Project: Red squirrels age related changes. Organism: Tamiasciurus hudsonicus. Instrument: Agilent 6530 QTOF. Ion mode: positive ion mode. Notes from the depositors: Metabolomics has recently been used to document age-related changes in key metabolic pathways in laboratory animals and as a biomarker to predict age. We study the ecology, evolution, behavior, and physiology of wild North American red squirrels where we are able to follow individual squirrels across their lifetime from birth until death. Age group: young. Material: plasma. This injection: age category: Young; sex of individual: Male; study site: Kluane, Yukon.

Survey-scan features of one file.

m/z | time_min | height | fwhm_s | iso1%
297.169 | 13.02 | 1.1e4 | 8 | 17
209.116 | 13.04 | 6.1e3 | 7 | -
184.990 | 13.05 | 4.5e3 | 32 | -
429.175 | 13.07 | 3.3e3 | 5 | 30
379.212 | 13.09 | 4.2e3 | 6 | -
166.087 | 13.09 | 3.3e3 | 6 | -
253.177 | 13.11 | 8.5e3 | 9 | 15
535.252 | 13.12 | 8.4e3 | 5 | 28
459.236 | 13.12 | 4.5e3 | 6 | 35
297.178 | 13.13 | 1.0e4 | 4 | 19
477.249 | 13.13 | 7.0e3 | 5 | 27
283.205 | 13.13 | 5.1e3 | 5 | 24
459.240 | 13.13 | 4.0e3 | 6 | -
531.221 | 13.14 | 4.5e3 | 5 | 31
207.136 | 13.17 | 1.2e4 | 6 | 15
185.118 | 13.17 | 7.6e3 | 6 | -
469.205 | 13.17 | 5.2e3 | 5 | 28
167.142 | 13.17 | 5.0e3 | 5 | -
314.233 | 13.18 | 2.1e4 | 6 | -
225.111 | 13.18 | 1.8e4 | 7 | 12
175.148 | 13.18 | 1.0e4 | 5 | 17
185.117 | 13.18 | 8.7e3 | 4 | -
135.116 | 13.19 | 4.7e3 | 5 | -
251.127 | 13.20 | 4.1e3 | 9 | -
539.250 | 13.21 | 6.8e3 | 6 | 34
345.206 | 13.21 | 4.4e3 | 5 | 26
211.132 | 13.21 | 3.2e3 | 21 | -
561.232 | 13.22 | 7.7e3 | 6 | 35
521.240 | 13.22 | 4.3e3 | 5 | -
126.977 | 13.27 | 7.1e3 | 139 | -
141.063 | 13.28 | 5.9e3 | 7 | -
120.550 | 13.28 | 4.3e3 | 6 | -
240.094 | 13.28 | 3.7e3 | 4 | -
156.138 | 13.29 | 7.5e3 | 5 | -
184.133 | 13.29 | 4.6e3 | 6 | -
160.133 | 13.29 | 4.0e3 | 5 | 14
245.072 | 13.30 | 9.9e3 | 7 | -
297.167 | 13.31 | 4.9e3 | 7 | -
251.130 | 13.31 | 4.4e3 | 9 | 21
166.087 | 13.32 | 9.7e3 | 6 | -
